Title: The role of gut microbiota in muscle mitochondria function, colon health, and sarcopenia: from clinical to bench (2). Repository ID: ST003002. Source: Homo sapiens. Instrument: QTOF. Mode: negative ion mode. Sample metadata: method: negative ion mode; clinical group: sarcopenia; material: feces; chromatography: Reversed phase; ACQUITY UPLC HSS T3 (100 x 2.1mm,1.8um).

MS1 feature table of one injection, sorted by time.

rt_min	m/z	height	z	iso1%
8.92	653.257	3.3e2	-	-
8.93	556.326	4.9e2	-	-
8.93	553.348	3.5e2	-	-
8.95	82.954	4.2e2	-	-
8.95	212.910	3.4e2	-	-
8.96	578.217	3.3e2	-	-
8.97	241.793	3.9e2	-	-
8.98	185.154	4.5e2	-	-
8.98	612.892	3.0e2	-	-
8.99	119.948	2.5e2	-	-
9.00	639.357	3.2e2	-	-
9.01	615.313	6.5e2	-	-
9.01	579.336	6.0e2	-	-
9.01	199.902	2.9e2	-	-
9.02	697.272	5.3e2	-	-
9.03	141.016	7.6e2	-	-
9.03	102.923	3.1e2	-	-
9.05	101.002	4.8e2	-	-
9.05	210.949	3.2e2	-	-
9.05	983.989	3.2e2	-	-
9.06	199.170	1.5e3	-	-
9.06	255.196	5.1e2	-	-
9.06	497.292	5.1e2	-	-
9.07	466.293	1.1e3	1	30
9.08	201.025	5.0e2	-	-
9.08	59.015	4.8e2	-	-
9.08	549.287	4.1e2	-	-
9.09	257.211	1.2e3	-	-
9.10	642.331	1.4e3	1	28
9.10	639.356	7.1e2	-	-
9.10	529.220	5.4e2	-	-
9.10	617.311	4.1e2	-	-
9.10	492.291	3.5e2	-	-
9.10	500.912	3.4e2	-	-
9.11	697.271	9.2e2	-	-
9.11	615.313	8.6e2	-	-
9.11	226.977	3.1e2	-	-
9.12	579.336	8.0e2	-	-
9.12	211.170	3.2e2	-	-
9.14	201.905	4.5e2	-	-
9.15	201.802	3.5e2	-	-
9.18	245.895	1.1e3	-	-
9.18	213.186	9.6e2	-	-
9.18	197.906	8.5e2	-	-
9.18	199.902	3.0e2	-	-
9.19	225.926	6.7e2	-	-
9.19	119.947	3.1e2	-	-
9.19	198.907	2.7e2	-	-
9.20	160.936	3.5e2	-	-
9.24	333.218	4.0e2	-	-
9.24	226.978	3.2e2	-	-
9.24	466.292	1.2e3	-	-
9.26	435.310	1.3e3	1	23
9.26	137.892	1.3e3	-	-
9.26	457.292	7.1e2	-	-
9.26	138.890	4.5e2	-	-
9.27	557.200	5.9e2	-	-
9.27	170.887	4.1e2	-	-
9.27	162.914	4.0e2	-	-
9.28	132.900	1.6e3	-	-
9.28	973.417	9.5e2	1	65
9.28	433.247	8.3e2	-	-
9.28	428.173	4.2e2	-	-
9.28	515.206	3.5e2	-	-
9.29	538.127	4.3e2	-	-
9.29	435.246	3.0e2	-	-
9.29	500.911	2.7e2	-	-
9.29	560.191	1.4e3	-	-
9.29	356.235	8.4e2	-	-
9.29	328.248	7.4e2	-	-
9.29	391.244	6.9e2	-	-
9.29	536.131	4.7e2	-	-
9.29	218.876	3.7e2	-	-
9.29	462.295	3.3e2	-	-
9.30	331.190	7.1e2	-	-
9.30	471.277	4.8e2	-	-
9.30	383.255	3.9e2	-	-
9.34	285.243	1.0e3	-	-
9.34	247.170	1.7e3	-	-
9.34	164.837	3.2e2	-	-
9.35	626.274	5.0e2	-	-
9.35	544.316	4.4e2	-	-
9.36	571.334	1.0e3	-	-
9.36	337.143	9.0e2	-	-
9.36	568.360	8.8e2	-	-
9.37	82.954	4.0e2	-	-
9.38	271.227	1.0e3	-	-
9.39	119.948	3.1e2	-	-
9.40	770.861	3.7e2	-	-
9.42	141.016	7.0e2	-	-
9.42	373.273	5.9e2	-	-
9.42	101.002	4.7e2	-	-
9.42	164.836	3.6e2	-	-
9.43	59.015	4.5e2	-	-
9.43	249.962	3.3e2	-	-
9.44	201.906	5.9e2	-	-
9.45	209.949	1.1e3	-	-
9.48	201.025	4.2e2	-	-
9.49	269.211	8.3e2	-	-
9.49	257.211	6.8e2	-	-
9.49	160.937	3.7e2	-	-
9.50	146.966	1.3e3	-	-
9.51	119.947	3.4e2	-	-
9.52	295.227	5.7e2	-	-
9.52	227.202	3.3e2	-	-
9.54	213.186	1.3e3	-	-
9.54	226.978	3.1e2	-	-
9.57	670.364	5.8e2	-	-
9.57	725.303	5.2e2	-	-
9.57	281.172	3.0e2	-	-
9.58	667.388	4.4e2	-	-
9.60	283.226	4.4e2	-	-
9.60	500.912	3.3e2	-	-
9.61	257.211	8.9e2	-	-
9.61	138.019	3.6e2	-	-
9.62	227.201	4.9e2	-	-
9.64	295.227	9.3e2	-	-
9.64	620.285	7.8e2	-	-
9.64	236.816	3.4e2	-	-
9.64	635.232	5.8e2	-	-
9.64	281.248	4.8e2	-	-
9.64	675.225	4.1e2	-	-
9.64	255.791	3.5e2	-	-
9.65	253.793	4.5e2	-	-
9.68	155.865	6.9e2	-	-
9.68	505.300	3.4e2	-	-
9.69	234.819	8.7e2	-	-
9.71	725.302	5.7e2	-	-
9.71	670.362	5.6e2	-	-
9.71	983.990	3.8e2	-	-
9.72	532.202	1.7e3	-	-
9.72	495.275	5.1e2	-	-
9.73	97.932	8.4e2	-	-
9.73	463.181	7.2e2	-	-
9.73	983.662	6.5e2	-	-
9.73	101.925	5.5e2	-	-
9.73	515.206	4.8e2	-	-
9.73	457.292	4.6e2	-	-
9.73	768.861	4.2e2	-	-
9.73	588.298	4.1e2	-	-
9.73	555.298	8.6e2	-	-
9.73	488.373	8.0e2	-	-
9.73	455.243	3.8e2	-	-
9.73	214.859	3.7e2	-	-
9.74	789.541	4.0e2	-	-
9.74	82.954	3.5e2	-	-
9.75	342.264	1.0e3	-	-
9.75	405.259	9.3e2	-	-
9.75	575.139	7.6e2	1	52
9.75	522.356	5.6e2	-	-
9.75	499.309	3.7e2	-	-
9.76	442.188	1.1e3	1	31
9.76	199.851	4.8e2	-	-
9.76	216.880	4.7e2	-	-
9.76	83.931	4.0e2	-	-
9.77	162.914	3.5e2	-	-
9.78	460.266	1.7e3	1	30
9.78	433.248	7.0e2	-	-
9.78	414.267	6.4e2	-	-
9.79	212.910	5.2e2	-	-
9.79	612.893	2.6e2	-	-
9.82	271.226	2.4e2	-	-
9.83	103.977	8.2e2	-	-
9.84	462.096	4.4e2	-	-
9.84	236.817	3.8e2	-	-
9.84	439.175	3.0e2	-	-
9.85	621.505	9.9e2	-	-
9.85	399.183	9.2e2	1	42
9.85	357.216	6.2e2	-	-
9.85	138.890	5.2e2	-	-
9.85	197.962	5.1e2	-	-
9.86	460.099	3.5e2	-	-
9.87	234.819	1.1e3	-	-
9.87	381.260	8.8e2	-	-
9.88	253.794	4.3e2	-	-
9.88	255.790	3.9e2	-	-
9.88	500.912	3.3e2	-	-
9.89	83.932	3.4e2	-	-
9.91	162.839	5.8e2	-	-
9.91	983.989	3.2e2	-	-
9.92	409.250	1.5e3	1	28
9.93	59.015	7.9e2	-	-
9.93	458.251	7.4e2	-	-
9.93	455.276	5.0e2	-	-
9.93	769.535	4.6e2	-	-
9.94	195.811	1.2e3	-	-
9.94	433.295	4.1e2	-	-
9.96	160.842	6.8e2	-	-
9.97	155.865	1.4e3	-	-
9.98	253.793	1.2e3	-	-
9.98	980.011	3.7e2	-	-
9.98	297.153	3.2e2	-	-
9.99	389.268	4.4e2	-	-
10.00	213.186	1.5e3	-	-
10.00	265.147	9.3e2	-	-
10.01	201.906	5.7e2	-	-
10.01	435.310	4.5e2	-	-
10.01	376.292	3.8e2	-	-
10.01	243.899	3.3e2	-	-
10.02	197.808	1.3e3	-	-
10.02	227.201	6.2e2	-	-
10.02	209.948	3.8e2	-	-
10.03	481.297	3.6e2	-	-
10.03	271.227	1.6e3	-	-
10.03	249.963	3.0e2	-	-
10.05	643.343	8.8e2	1	34
10.05	607.366	5.1e2	-	-
10.05	667.386	4.0e2	-	-
10.05	174.967	2.7e2	-	-
10.08	138.890	2.8e2	-	-
10.08	382.219	9.6e2	-	-
10.09	379.245	7.3e2	-	-
10.13	213.186	7.9e2	-	-
10.16	307.203	5.9e2	-	-
10.16	141.017	2.5e2	-	-
10.17	311.167	3.2e2	-	-
10.18	326.232	5.8e2	-	-
10.21	351.229	3.2e2	-	-
10.22	251.200	9.5e2	-	-
10.22	643.344	9.4e2	1	38
10.23	114.990	3.0e2	-	-
10.25	445.330	4.6e2	-	-
10.25	311.168	3.6e2	-	-
10.27	155.865	1.2e3	-	-
10.27	255.790	8.2e2	-	-
10.28	254.793	3.8e2	-	-
10.29	495.276	4.0e2	-	-
10.30	253.793	1.2e3	-	-
10.30	275.201	1.0e3	-	-
10.32	955.967	4.4e2	-	-
10.32	499.308	3.6e2	-	-
10.35	216.853	1.1e3	-	-
10.37	174.967	2.7e2	-	-
10.38	403.284	3.3e2	-	-
10.39	358.295	9.3e2	-	-
10.39	59.015	3.6e2	-	-
10.40	334.251	1.7e3	-	-
10.40	389.245	7.6e2	-	-
10.40	413.289	7.6e2	-	-
10.40	336.248	4.9e2	-	-
10.40	239.201	4.3e2	-	-
10.40	249.963	2.8e2	-	-
10.42	101.925	2.7e2	-	-
10.44	297.243	3.9e2	-	-
10.44	217.853	3.1e2	-	-
10.44	248.903	2.8e2	-	-
10.47	495.277	2.8e2	-	-
10.52	227.201	1.0e3	-	-
10.52	786.838	3.3e2	-	-
10.55	373.273	4.2e2	-	-
10.56	321.219	1.2e3	-	-
10.57	235.820	3.6e2	-	-
10.57	323.216	3.9e2	-	-
10.57	101.925	2.7e2	-	-
10.58	201.906	2.8e2	-	-
10.60	138.890	3.8e2	-	-
10.61	612.893	4.5e2	-	-
10.62	786.838	3.1e2	-	-
10.62	160.938	2.8e2	-	-
10.66	384.311	8.8e2	-	-
10.68	285.242	4.7e2	-	-
10.71	154.942	3.7e2	-	-
10.72	249.963	3.4e2	-	-
10.73	599.365	6.3e2	-	-
10.73	654.306	3.0e2	-	-
10.76	159.919	3.2e2	-	-
10.77	303.232	4.1e2	-	-
10.77	174.967	3.1e2	-	-
10.80	483.241	5.8e2	-	-
10.81	114.990	3.5e2	-	-
10.81	160.939	2.9e2	-	-
10.82	138.890	3.2e2	-	-
10.85	311.168	8.0e2	-	-
10.86	212.910	3.2e2	-	-
10.86	101.925	2.7e2	-	-
10.88	255.791	3.9e2	-	-
10.89	325.183	2.4e2	-	-
10.95	174.967	3.1e2	-	-
11.00	199.850	5.3e2	-	-
11.00	786.839	3.1e2	-	-
11.03	113.926	5.5e2	-	-
11.04	162.914	6.5e2	-	-
11.04	258.863	6.4e2	-	-
11.05	365.245	1.2e3	-	-
11.05	379.157	9.6e2	-	-
11.05	529.119	5.4e2	-	-
11.05	429.193	5.4e2	-	-
11.06	156.944	8.4e2	-	-
11.06	101.925	3.4e2	-	-
11.06	1036.991	6.6e2	-	-
11.06	84.939	4.9e2	-	-
11.06	83.931	3.4e2	-	-
11.07	159.919	4.1e2	-	-
11.07	469.911	2.7e2	-	-
11.11	153.867	2.7e2	-	-
11.13	581.221	3.6e2	-	-
11.15	316.778	2.3e2	-	-
11.17	174.967	3.4e2	-	-
11.19	325.183	6.4e2	-	-
11.21	161.881	2.5e2	-	-
11.26	786.839	2.9e2	-	-
11.29	305.248	1.2e3	-	-
11.29	153.868	4.4e2	-	-
11.29	160.938	3.3e2	-	-
11.29	84.939	3.0e2	-	-
11.35	174.967	4.1e2	-	-
11.35	267.232	9.1e2	-	-
11.35	113.926	3.2e2	-	-
11.36	500.912	5.3e2	-	-
11.41	160.939	2.7e2	-	-
11.43	339.199	4.3e2	-	-
11.45	469.911	2.8e2	-	-
11.45	786.838	3.8e2	-	-
11.47	529.866	6.2e2	-	-
11.47	983.989	3.8e2	-	-
11.49	521.328	3.4e2	-	-
11.50	103.977	2.4e2	-	-
11.52	110.984	9.9e2	-	-
11.53	226.978	7.4e2	-	-
11.55	132.900	1.4e3	-	-
11.55	364.938	6.8e2	-	-
11.55	258.864	5.0e2	-	-
11.55	114.949	1.6e3	-	-
11.56	355.156	7.1e2	-	-
11.56	160.938	4.6e2	-	-
11.57	97.932	3.6e2	-	-
11.57	84.939	3.3e2	-	-
11.58	255.232	1.7e3	1	18
11.58	113.925	2.6e2	-	-
11.59	204.970	5.6e2	-	-
11.59	786.837	3.0e2	-	-
11.60	983.987	3.6e2	-	-
11.61	514.891	1.0e3	-	-
11.63	190.944	3.0e2	-	-
11.65	520.908	9.1e2	-	-
11.65	650.865	5.4e2	-	-
11.66	114.990	3.8e2	-	-
11.68	628.870	3.0e2	-	-
11.69	160.938	3.4e2	-	-
11.70	381.172	7.1e2	-	-
11.70	162.914	2.7e2	-	-
11.71	770.861	4.3e2	-	-
11.72	97.932	3.3e2	-	-
11.73	138.890	2.7e2	-	-
11.76	299.905	3.2e2	-	-
11.77	634.888	6.2e2	-	-
11.77	197.962	2.7e2	-	-
11.80	268.953	9.2e2	-	-
11.80	393.892	1.3e3	-	-
11.83	381.172	8.7e2	-	-
11.84	393.276	3.5e2	-	-
11.85	499.916	6.1e2	-	-
11.85	983.988	2.7e2	-	-
11.86	282.251	5.6e2	-	-
11.90	114.990	4.2e2	-	-
11.94	174.967	4.0e2	-	-
11.94	628.870	2.7e2	-	-
11.94	786.838	3.4e2	-	-
11.95	469.911	3.5e2	-	-
11.97	465.303	3.0e2	-	-
11.99	269.248	1.2e3	-	-
11.99	60.988	6.3e2	-	-
12.01	363.941	8.6e2	-	-
12.02	284.931	6.5e2	-	-
12.02	174.967	2.9e2	-	-
12.04	249.963	4.5e2	-	-
12.07	114.949	1.6e3	-	-
12.07	201.906	1.1e3	-	-
12.07	197.962	1.1e3	-	-
12.07	103.977	8.7e2	-	-
12.07	156.944	8.7e2	-	-
12.07	79.958	4.9e2	-	-
12.07	465.302	3.3e2	-	-
12.08	307.263	1.4e3	-	-
12.08	308.137	6.8e2	-	-
12.08	119.947	6.3e2	-	-
12.08	307.129	6.1e2	-	-
12.08	97.932	5.9e2	-	-
12.08	84.939	2.9e2	-	-
12.09	118.969	4.4e2	-	-
12.09	101.002	1.4e3	-	-
12.09	389.266	7.5e2	-	-
12.09	138.019	5.8e2	-	-
12.10	363.250	1.5e3	-	-
12.10	351.250	6.0e2	-	-
12.11	255.232	7.0e2	-	-
12.12	381.007	1.6e3	-	-
12.12	365.030	8.2e2	-	-
12.13	269.248	1.1e3	-	-
12.14	441.016	1.5e3	-	-
12.14	201.957	1.1e3	-	-
12.14	157.035	1.1e3	-	-
12.14	538.996	6.4e2	-	-
12.14	254.997	4.9e2	-	-
12.14	501.024	1.5e3	-	-
12.14	346.011	9.6e2	-	-
12.14	599.005	8.6e2	-	-
12.14	696.982	4.0e2	-	-
12.15	674.990	1.3e3	1	28
12.15	694.960	6.9e2	-	-
